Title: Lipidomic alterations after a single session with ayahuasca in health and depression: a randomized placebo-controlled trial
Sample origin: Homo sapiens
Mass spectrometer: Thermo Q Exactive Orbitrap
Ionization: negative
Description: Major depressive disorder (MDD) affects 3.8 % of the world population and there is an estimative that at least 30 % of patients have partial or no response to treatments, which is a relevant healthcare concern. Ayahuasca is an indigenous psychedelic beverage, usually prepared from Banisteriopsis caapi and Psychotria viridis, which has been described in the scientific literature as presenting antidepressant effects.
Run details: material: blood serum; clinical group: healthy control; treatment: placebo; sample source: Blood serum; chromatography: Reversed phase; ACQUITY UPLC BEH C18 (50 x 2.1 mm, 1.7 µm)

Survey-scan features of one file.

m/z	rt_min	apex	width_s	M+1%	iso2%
396.931	0.70	2.4e5	10	-	-
336.909	0.70	1.5e5	5	-	-
255.960	0.70	9.6e4	13	-	-
256.958	0.70	8.6e4	14	-	-
147.963	0.70	7.9e4	7	-	-
276.943	0.71	1.2e5	8	-	-
297.008	0.71	7.2e4	5	-	-
444.863	0.72	3.7e5	3	-	-
171.981	0.72	3.3e5	4	-	-
140.913	0.72	3.2e5	3	-	-
519.240	0.72	2.0e5	7	-	-
199.053	0.72	8.6e4	64	-	-
297.171	0.74	9.2e4	4	-	-
329.161	0.74	8.7e4	37	-	-
490.957	0.74	8.1e4	4	-	-
212.002	0.75	4.2e5	4	-	-
165.005	0.75	3.1e5	5	-	-
171.832	0.75	2.5e5	4	-	-
173.009	0.75	2.5e5	4	-	-
230.012	0.75	2.2e5	4	-	-
133.992	0.75	2.1e5	3	-	-
181.000	0.75	2.0e5	4	-	-
140.987	0.75	1.9e5	6	-	-
192.947	0.75	1.9e5	3	-	-
144.962	0.75	1.8e5	3	-	-
330.861	0.75	1.8e5	4	-	-
226.018	0.75	1.6e5	4	-	-
230.997	0.75	1.6e5	3	-	-
203.056	0.75	1.5e5	4	-	-
296.812	0.75	1.2e5	3	-	-
175.025	0.75	1.1e5	3	-	-
562.996	0.75	1.0e5	6	-	-
167.837	0.76	4.6e5	4	-	-
268.801	0.76	4.5e5	4	-	-
255.087	0.76	4.2e5	4	-	-
236.856	0.76	3.6e5	4	-	-
174.937	0.76	3.5e5	3	-	-
156.916	0.76	3.5e5	4	-	-
132.954	0.76	3.3e5	4	-	-
294.815	0.76	3.2e5	4	-	-
131.035	0.76	3.1e5	5	-	-
259.028	0.76	3.0e5	4	-	-
292.818	0.76	2.9e5	4	-	-
245.049	0.76	2.9e5	4	-	-
216.909	0.76	2.9e5	3	-	-
270.798	0.76	2.7e5	4	-	-
189.040	0.76	2.7e5	4	-	-
135.895	0.76	2.6e5	4	-	-
202.997	0.76	2.4e5	4	-	-
437.145	0.76	2.4e5	3	-	-
150.887	0.76	2.4e5	3	-	-
147.030	0.76	2.2e5	7	-	-
243.087	0.76	2.2e5	4	-	-
212.877	0.76	2.2e5	3	-	-
260.873	0.76	2.1e5	4	-	-
115.004	0.76	2.0e5	4	-	-
251.981	0.76	1.9e5	6	-	-
257.103	0.76	1.9e5	5	-	-
318.832	0.76	1.8e5	4	-	-
326.759	0.76	1.8e5	3	-	-
350.776	0.76	1.7e5	3	-	-
410.732	0.76	1.6e5	3	-	-
217.108	0.76	1.6e5	4	-	-
273.098	0.76	1.6e5	6	-	-
194.955	0.76	1.5e5	4	-	-
376.790	0.76	1.5e5	3	-	-
259.119	0.76	1.4e5	7	-	-
241.072	0.76	1.4e5	6	-	-
230.916	0.76	1.4e5	7	-	-
177.040	0.76	1.3e5	3	-	-
141.003	0.76	1.3e5	7	-	-
323.021	0.76	1.3e5	4	-	-
175.061	0.76	1.2e5	5	-	-
245.066	0.76	1.2e5	4	-	-
137.892	0.76	1.2e5	3	-	-
189.077	0.76	1.1e5	4	-	-
159.030	0.76	1.1e5	4	-	-
229.071	0.76	1.1e5	5	-	-
231.051	0.76	1.1e5	3	-	-
140.010	0.76	1.0e5	3	-	-
285.207	0.76	9.6e4	9	-	-
313.130	0.76	9.4e4	8	-	-
526.649	0.76	9.4e4	3	-	-
289.129	0.76	9.1e4	6	-	-
241.144	0.76	9.0e4	52	-	-
329.152	0.76	8.9e4	3	-	-
181.014	0.76	8.5e4	5	-	-
253.978	0.76	7.9e4	3	-	-
165.019	0.77	4.2e5	4	-	-
176.901	0.77	3.5e5	5	-	-
141.011	0.77	3.0e5	9	-	-
152.884	0.77	2.9e5	4	-	-
245.103	0.77	2.9e5	5	-	-
173.045	0.77	2.9e5	4	-	-
425.053	0.77	2.8e5	5	-	-
178.051	0.77	2.5e5	3	-	-
427.050	0.77	2.3e5	5	-	-
266.804	0.77	2.2e5	4	-	-
231.087	0.77	2.1e5	6	-	-
182.032	0.77	1.9e5	4	-	-
243.160	0.77	1.8e5	6	-	-
258.916	0.77	1.7e5	6	-	-
219.087	0.77	1.5e5	6	-	-
328.756	0.77	1.5e5	3	-	-
367.158	0.77	1.5e5	4	-	-
351.121	0.77	1.5e5	3	-	-
227.092	0.77	1.4e5	6	-	-
203.093	0.77	1.4e5	9	-	-
227.129	0.77	1.3e5	13	-	-
357.007	0.77	1.3e5	4	-	-
468.691	0.77	1.3e5	3	-	-
229.144	0.77	1.2e5	12	-	-
470.687	0.77	1.1e5	3	-	-
287.114	0.77	1.0e5	7	-	-
199.061	0.77	9.8e4	4	-	-
431.228	0.77	9.6e4	14	-	-
503.030	0.77	9.4e4	6	-	-
385.150	0.77	9.3e4	4	-	-
143.035	0.77	9.3e4	9	-	-
274.897	0.77	9.3e4	4	-	-
303.145	0.77	8.2e4	4	-	-
247.119	0.77	8.2e4	4	-	-
257.176	0.77	7.7e4	7	-	-
285.134	0.77	7.4e4	7	-	-
178.963	0.78	4.5e5	7	-	-
445.208	0.78	2.0e5	4	-	-
217.072	0.78	1.6e5	5	-	-
258.904	0.78	1.5e5	5	-	-
229.108	0.78	1.3e5	7	-	-
369.174	0.78	1.3e5	3	-	-
255.124	0.78	8.4e4	50	-	-
301.129	0.78	8.2e4	7	-	-
327.254	0.78	8.1e4	18	-	-
374.883	0.78	7.0e4	4	-	-
380.033	0.80	4.3e5	4	-	-
430.835	0.80	3.9e5	2	-	-
508.813	0.80	3.4e5	2	-	-
315.145	0.80	3.1e5	5	-	-
267.124	0.80	2.9e5	4	-	-
448.846	0.80	2.8e5	3	-	-
295.920	0.80	2.6e5	2	-	-
393.904	0.80	2.3e5	2	-	-
430.991	0.80	2.0e5	7	-	-
406.936	0.80	1.9e5	3	-	-
290.883	0.80	1.8e5	6	-	-
360.948	0.80	1.4e5	3	-	-
575.270	0.80	1.2e5	3	-	-
198.975	0.80	1.2e5	4	-	-
372.886	0.80	1.1e5	12	-	-
362.982	0.80	9.2e4	15	-	-
378.058	0.80	8.4e4	45	-	-
113.024	0.80	8.3e4	9	-	-
117.019	0.81	2.2e5	6	-	-
282.948	0.81	2.1e5	9	-	-
142.910	0.81	1.7e5	11	-	-
379.055	0.81	8.3e4	4	-	-
185.082	0.82	3.4e5	8	-	-
213.013	0.82	1.6e5	4	-	-
149.061	0.82	1.4e5	4	-	-
306.026	0.83	2.3e5	21	-	-
297.008	0.83	1.3e5	37	-	-
155.108	0.83	7.7e4	31	-	-
440.949	0.84	1.2e5	20	-	-
311.140	0.84	1.1e5	4	-	-
225.113	0.84	8.1e4	24	-	-
146.046	0.86	2.9e5	6	-	-
309.171	0.86	1.3e5	4	-	-
145.087	0.86	1.0e5	7	-	-
172.950	0.86	7.8e4	5	-	-
242.176	0.87	3.8e5	5	-	-
474.854	0.87	2.4e5	36	-	-
141.061	0.87	2.2e5	10	-	-
447.134	0.87	1.3e5	4	-	-
187.134	0.87	1.2e5	15	-	-
117.056	0.87	1.0e5	7	-	-
251.148	0.87	8.0e4	5	-	-
415.234	0.87	7.8e4	28	-	-
239.096	0.87	7.8e4	19	-	-
214.833	0.87	7.7e4	12	-	-
269.131	0.88	4.1e5	4	18	-
375.179	0.88	3.2e5	5	19	-
236.105	0.88	2.7e5	5	-	-
146.960	0.88	1.5e5	5	-	-
449.149	0.88	1.3e5	4	-	-
146.983	0.89	2.9e5	4	-	-
144.028	0.89	2.2e5	8	-	-
221.155	0.89	1.6e5	5	-	-
496.890	0.89	1.6e5	33	-	-
181.009	0.89	1.5e5	32	-	-
287.044	0.89	9.9e4	34	-	-
220.146	0.89	9.8e4	6	-	-
351.134	0.89	8.3e4	3	-	-
416.884	0.89	7.8e4	20	-	-
239.129	0.91	3.1e5	7	-	-
151.026	0.91	2.0e5	4	-	-
418.967	0.91	1.8e5	32	-	-
201.038	0.91	1.6e5	4	-	-
469.029	0.91	1.5e5	13	-	-
148.980	0.91	1.2e5	4	-	-
195.139	0.91	9.6e4	7	-	-
654.808	0.91	9.0e4	34	-	-
215.165	0.91	8.8e4	13	-	-
382.915	0.91	7.2e4	20	-	-
337.236	0.91	7.0e4	7	-	-
376.891	0.92	1.7e5	16	-	-
352.949	0.92	1.4e5	63	-	-
246.994	0.92	1.2e5	63	-	-
257.052	0.92	8.3e4	35	-	-
247.013	0.92	7.9e4	5	-	-
275.971	0.92	7.5e4	17	-	-
335.033	0.92	7.1e4	9	-	-
356.975	0.93	1.3e5	21	-	-
373.010	0.93	1.2e5	25	-	-
340.967	0.93	1.1e5	5	-	-
253.031	0.93	9.7e4	7	-	-
140.973	0.94	2.1e5	15	-	-
262.989	0.94	2.1e5	10	-	-
243.062	0.94	1.7e5	5	-	-
306.058	0.94	1.2e5	6	-	-
125.900	0.94	1.2e5	8	-	-
500.916	0.94	1.1e5	30	-	-
263.018	0.94	1.0e5	3	-	-
148.991	0.94	8.1e4	7	-	-
249.150	0.94	7.5e4	14	-	-
225.062	0.94	7.1e4	4	-	-
119.035	0.95	4.1e5	5	-	-
143.035	0.95	3.6e5	5	-	-
101.024	0.95	3.0e5	5	-	-
199.038	0.95	2.6e5	4	-	-
131.035	0.95	1.8e5	5	-	-
321.080	0.95	1.2e5	4	-	-
352.929	0.95	7.4e4	63	-	-
475.853	0.95	7.0e4	25	-	-
223.082	0.97	4.3e5	4	-	-
279.039	0.97	1.7e5	5	-	-
163.061	0.97	1.3e5	4	-	-
149.045	0.97	1.1e5	4	-	-
265.148	0.98	2.8e5	9	-	-
277.181	0.98	1.5e5	4	-	-
169.123	0.98	1.0e5	6	-	-
463.012	0.98	1.0e5	13	-	-
206.010	0.98	7.9e4	3	-	-
176.984	0.98	7.6e4	12	-	-
191.056	0.98	7.5e4	39	-	-
236.992	0.98	7.5e4	13	-	-
358.945	0.99	2.9e5	28	-	-
135.031	0.99	2.3e5	4	-	-
140.972	0.99	2.2e5	32	-	-
666.059	0.99	1.9e5	4	45	-
221.067	0.99	1.6e5	5	-	-
195.087	0.99	1.5e5	6	-	-
208.985	0.99	1.3e5	4	-	-
534.820	0.99	1.0e5	57	-	-
597.255	0.99	9.4e4	4	-	-
181.072	1.00	2.2e5	6	-	-
467.192	1.00	2.2e5	4	-	-
407.171	1.00	8.0e4	4	-	-
253.144	1.00	7.4e4	41	-	-
151.040	1.02	2.7e5	16	-	-
136.017	1.02	1.3e5	7	-	-
433.208	1.02	1.1e5	5	-	-
345.015	1.02	9.9e4	19	-	-
219.045	1.02	9.7e4	5	-	-
213.056	1.02	7.5e4	7	-	-
375.181	1.03	3.2e5	7	-	-
217.048	1.03	2.4e5	6	-	-
309.174	1.03	1.5e5	4	-	-
125.900	1.03	1.3e5	25	-	-
421.187	1.04	4.5e5	5	18	-
297.134	1.04	3.6e5	6	23	-
277.108	1.04	2.4e5	5	-	-
146.971	1.04	1.2e5	7	-	-
517.205	1.04	8.3e4	4	-	-
313.129	1.04	7.6e4	10	-	-
357.156	1.05	1.7e5	6	-	-
333.111	1.05	1.3e5	6	-	-
393.171	1.05	1.2e5	7	-	-
487.306	1.05	1.2e5	4	-	-
113.061	1.05	8.4e4	23	-	-
283.119	1.05	7.7e4	5	-	-
146.025	1.07	2.4e5	7	-	-
141.062	1.07	2.2e5	16	-	-
480.187	1.07	1.9e5	5	-	-
254.907	1.07	1.3e5	42	-	-
262.070	1.07	9.5e4	4	-	-
141.061	1.08	2.0e5	13	-	-
514.324	1.08	1.7e5	5	-	-
263.012	1.08	1.0e5	23	-	-
353.200	1.08	9.6e4	4	-	-
270.926	1.08	9.1e4	16	-	-
112.052	1.08	8.8e4	5	-	-
337.909	1.08	8.2e4	12	-	-
175.954	1.08	7.1e4	52	-	-
274.972	1.09	4.5e5	66	-	-
453.169	1.09	3.5e5	5	29	32
291.008	1.09	1.8e5	35	-	-
332.884	1.09	1.4e5	37	-	-
146.960	1.09	1.2e5	5	-	-
396.146	1.09	1.2e5	7	-	-
463.197	1.09	1.1e5	4	-	-
334.993	1.09	1.1e5	26	-	-
474.908	1.09	8.9e4	23	-	-
339.290	1.09	8.0e4	149	-	-
316.924	1.10	1.6e5	49	-	-
146.972	1.10	1.2e5	7	-	-
398.927	1.10	8.4e4	7	-	-
141.028	1.10	7.9e4	18	-	-
387.202	1.10	7.6e4	53	-	-
176.949	1.10	7.1e4	4	-	-
139.023	1.11	7.2e4	19	-	-
357.974	1.11	7.0e4	55	-	-
141.012	1.13	4.2e5	22	-	-
796.355	1.13	2.2e5	7	61	-
165.041	1.13	8.6e4	37	-	-
285.086	1.13	7.1e4	6	-	-
243.160	1.13	7.0e4	21	-	-
246.075	1.14	1.6e5	7	-	-
769.335	1.14	1.3e5	6	-	-
158.061	1.14	1.0e5	4	-	-
237.950	1.14	8.9e4	40	-	-
357.192	1.14	8.4e4	53	-	-
374.949	1.14	7.8e4	27	-	-
397.225	1.14	7.4e4	5	-	-
212.090	1.15	3.2e5	8	-	-
146.972	1.15	1.4e5	8	-	-
491.228	1.15	1.3e5	4	-	-
170.043	1.15	1.3e5	6	-	-
116.072	1.16	4.6e5	9	-	-
278.000	1.16	3.0e5	64	-	-
519.223	1.16	1.8e5	5	-	-
236.953	1.16	7.7e4	10	-	-
276.968	1.16	7.6e4	18	-	-
198.075	1.18	2.0e5	7	-	-
255.960	1.19	2.2e5	29	-	-
144.028	1.19	2.1e5	8	-	-
219.106	1.20	4.2e5	5	-	-
114.056	1.20	3.1e5	5	-	-
410.161	1.20	1.6e5	8	-	-
196.059	1.20	1.4e5	5	-	-
197.155	1.20	8.8e4	13	-	-
172.950	1.20	8.6e4	32	-	-
230.039	1.21	3.0e5	11	-	-
227.065	1.21	2.0e5	12	-	-
835.391	1.21	1.6e5	5	59	-
319.227	1.21	1.0e5	4	-	-
838.365	1.21	8.2e4	5	-	-
406.936	1.21	7.8e4	44	-	-
172.106	1.21	7.0e4	24	-	-
407.187	1.22	1.4e5	8	-	-
122.033	1.22	9.3e4	112	-	-
445.187	1.24	3.0e5	5	28	-
168.030	1.24	8.2e4	45	-	-
144.028	1.25	1.9e5	7	-	-
146.972	1.25	1.4e5	9	-	-
477.249	1.25	1.3e5	4	-	-
189.013	1.25	9.6e4	15	-	-
722.318	1.26	3.3e5	5	40	-
695.299	1.26	2.1e5	4	33	-
203.020	1.26	1.3e5	10	-	-
385.970	1.26	1.3e5	48	-	-
572.805	1.27	1.3e5	24	-	-
125.043	1.27	1.1e5	65	-	-
470.280	1.27	7.7e4	12	-	-
141.012	1.29	4.1e5	18	-	-
327.000	1.29	7.9e4	46	-	-
239.096	1.29	7.0e4	13	-	-
758.046	1.30	2.5e5	6	50	-
337.205	1.30	1.2e5	5	-	-
755.071	1.30	8.6e4	5	-	-
176.984	1.30	7.4e4	18	-	-
218.963	1.31	9.8e4	45	-	-
172.965	1.31	8.8e4	10	-	-
519.259	1.31	7.0e4	4	-	-
319.227	1.32	7.9e4	5	-	-
736.138	1.33	1.2e5	6	-	-
142.012	1.33	8.5e4	75	-	-
421.203	1.35	9.3e4	7	-	-
424.178	1.36	9.2e4	7	-	-
214.968	1.36	8.2e4	68	-	-
118.051	1.36	8.0e4	19	-	-
144.028	1.37	2.2e5	10	-	-
142.975	1.37	1.4e5	15	-	-
203.028	1.37	1.0e5	17	-	-
146.918	1.37	7.3e4	37	-	-
320.997	1.38	3.1e5	15	-	-
270.935	1.38	2.0e5	18	-	-
146.972	1.38	1.4e5	6	-	-
430.861	1.38	1.2e5	21	-	-
761.354	1.38	1.1e5	6	68	-
330.902	1.40	2.0e5	23	-	-
408.879	1.40	1.3e5	14	-	-
374.920	1.40	1.1e5	12	-	-
434.941	1.40	8.9e4	6	-	-
162.940	1.41	1.3e5	10	-	-
494.908	1.41	8.8e4	18	-	-
625.164	1.41	7.5e4	5	-	-
238.994	1.42	1.8e5	16	-	-
412.905	1.42	1.8e5	16	-	-
352.938	1.43	1.4e5	17	-	-
147.014	1.43	7.0e4	15	-	-
